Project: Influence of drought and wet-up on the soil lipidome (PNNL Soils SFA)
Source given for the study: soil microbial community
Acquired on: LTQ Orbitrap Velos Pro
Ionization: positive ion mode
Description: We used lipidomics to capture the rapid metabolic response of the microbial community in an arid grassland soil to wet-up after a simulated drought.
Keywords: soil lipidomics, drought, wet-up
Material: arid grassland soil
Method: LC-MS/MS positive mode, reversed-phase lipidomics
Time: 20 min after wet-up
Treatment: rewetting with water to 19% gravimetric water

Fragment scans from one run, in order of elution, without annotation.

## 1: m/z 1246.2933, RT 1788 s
615.7828 41
633.7395 52
651.7084 83
669.6826 999
1210.2812 47
1228.2794 791

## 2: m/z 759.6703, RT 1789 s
665.6213 319
683.6229 432
701.6360 999

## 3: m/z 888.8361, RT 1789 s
95.0852 294
110.8806 179
180.8190 172
224.8469 165
267.0706 198
267.2684 805
279.9144 191
295.2976 968
323.3288 999
346.3957 184
597.2120 197
669.6658 195
678.6013 188
679.3765 169
811.3783 264
818.7785 182
829.3555 193
870.9425 390

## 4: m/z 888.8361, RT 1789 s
323.3027 47
577.6155 57
589.6616 80
591.4071 96
603.6830 126
605.6848 52
610.4123 57
617.5728 605
631.5566 265
734.3491 45
803.4634 42
820.4586 166
821.4633 93
828.6418 43
830.5529 78
853.9483 43
870.7495 999
871.6772 373

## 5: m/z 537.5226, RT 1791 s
123.1670 320
137.1070 233
141.1320 206
151.1101 145
155.0679 156
165.1789 122
211.2219 345
249.1339 208
267.1942 601
271.2496 152
281.2890 240
297.3266 157
311.3482 999
469.1858 181
477.2975 120
519.3297 551
520.0936 393
520.8805 163

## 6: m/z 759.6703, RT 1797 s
665.6356 316
683.6315 411
701.6275 999

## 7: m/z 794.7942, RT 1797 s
100.8586 19
224.0973 17
536.6009 44
537.6060 35
538.6127 31
617.9485 23
635.2162 20
657.6971 18
711.7809 18
776.8729 48
794.8055 999

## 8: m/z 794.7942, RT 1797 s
507.6739 54
521.6989 118
526.9684 51
535.6666 162
536.7231 74
537.7469 68
692.6468 67
734.4174 95
735.5551 163
744.8237 64
766.5857 63
769.0256 144
775.9795 190
776.8062 999
777.7286 493

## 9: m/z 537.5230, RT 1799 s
125.1138 149
137.0628 140
141.1671 143
151.0760 192
155.1548 285
211.1994 473
235.1550 232
249.2881 319
267.1586 699
271.1882 170
297.2221 166
299.6866 145
311.2042 999
315.1890 133
469.2755 201
519.3733 551
520.2978 753
521.1155 131

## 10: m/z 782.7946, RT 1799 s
123.0070 543
153.0951 533
168.1991 531
174.8661 511
187.8724 565
214.1906 496
221.8630 476
242.2061 604
276.2666 987
290.2838 927
542.3243 561
576.4831 495
641.3356 548
726.6047 999
761.7574 541
767.5530 524

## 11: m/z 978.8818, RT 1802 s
282.2900 87
679.6126 999
693.6146 115
960.9036 93
961.9709 116

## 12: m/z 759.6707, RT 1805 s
665.6674 279
683.6750 392
701.6791 999

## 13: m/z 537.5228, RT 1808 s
123.1419 169
127.1205 126
141.1601 124
151.1250 132
155.1210 190
211.1885 210
249.2639 306
267.3009 278
281.1929 287
282.2183 124
311.3346 291
469.3833 356
477.6769 138
504.2195 161
505.3853 137
519.4651 999
520.3254 482
528.1470 134

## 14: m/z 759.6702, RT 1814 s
665.6531 298
683.6826 416
701.6700 999

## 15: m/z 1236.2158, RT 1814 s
553.5635 114
555.6550 47
571.6199 52
609.5912 69
627.6075 273
629.6443 77
645.6750 98
663.6112 999
665.6077 276
1200.2073 80
1218.1771 770

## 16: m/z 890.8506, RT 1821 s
100.9871 430
111.1163 545
136.0521 421
271.7854 476
292.1294 406
295.2984 847
323.3307 860
324.3305 581
566.6242 704
582.4418 512
597.3416 414
651.2444 432
673.1586 399
674.6122 437
827.1495 477
842.3849 443
872.7198 999
872.8937 737

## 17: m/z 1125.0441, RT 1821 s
190.9938 984
193.9503 922
247.9166 736
292.7818 995
346.1900 999
495.4197 655
674.4569 952
1053.0554 830

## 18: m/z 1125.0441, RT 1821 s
269.1595 58
547.3287 90
868.8380 50
870.8942 58
1057.6222 48
1065.0150 60
1066.0629 58
1076.3258 79
1078.7776 73
1089.0306 102
1089.9526 111
1092.7017 55
1096.8932 110
1106.9674 999
1108.0575 302

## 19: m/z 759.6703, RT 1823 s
665.6738 324
683.6544 417
701.6693 999

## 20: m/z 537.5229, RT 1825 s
123.0458 409
137.0560 145
141.1568 297
151.0885 183
155.0664 336
183.0767 157
211.2026 501
249.2555 454
253.2659 159
267.2767 999
280.9672 252
311.2898 740
413.2494 145
469.2998 401
504.2308 263
519.3953 859
520.1470 659
528.2568 187

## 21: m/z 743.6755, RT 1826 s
667.6893 656
674.3730 82
685.6446 999
725.0213 53
725.7074 137

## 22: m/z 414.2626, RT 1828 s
109.0818 56
215.9722 186
241.1116 45
255.2383 49
395.3159 481
396.2720 999
397.2415 561

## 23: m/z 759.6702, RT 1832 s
665.6050 296
683.6496 410
701.6149 999
702.4599 46

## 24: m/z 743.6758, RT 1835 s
667.6079 707
674.2749 81
685.5977 999
724.8511 41
725.6652 124

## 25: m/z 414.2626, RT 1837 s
109.1360 42
216.0198 184
255.2075 38
287.0627 36
297.2946 35
395.3886 349
396.2769 868
397.2802 532
414.2655 999

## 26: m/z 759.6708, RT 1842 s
665.6111 289
683.6208 422
701.6074 999

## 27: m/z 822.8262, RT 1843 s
138.1398 7
204.0144 8
223.1438 7
226.0983 7
483.3002 7
528.6265 7
536.5992 12
564.6347 21
565.6474 19
566.6310 7
582.5322 7
596.9252 6
620.2314 7
691.2161 8
714.6588 9
803.9005 16
804.9101 25
822.8317 999

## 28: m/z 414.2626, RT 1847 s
216.0845 219
395.3249 413
396.2752 999
397.2545 550

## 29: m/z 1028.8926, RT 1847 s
163.1478 42
191.1792 61
475.4278 61
500.4453 284
510.4670 63
528.4765 110
542.4561 218
974.8666 106
992.8763 378
1010.8872 999
1028.8971 959

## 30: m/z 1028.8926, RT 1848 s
500.5502 47
542.5386 72
974.9559 85
992.9666 299
1010.9651 999
1011.8353 48
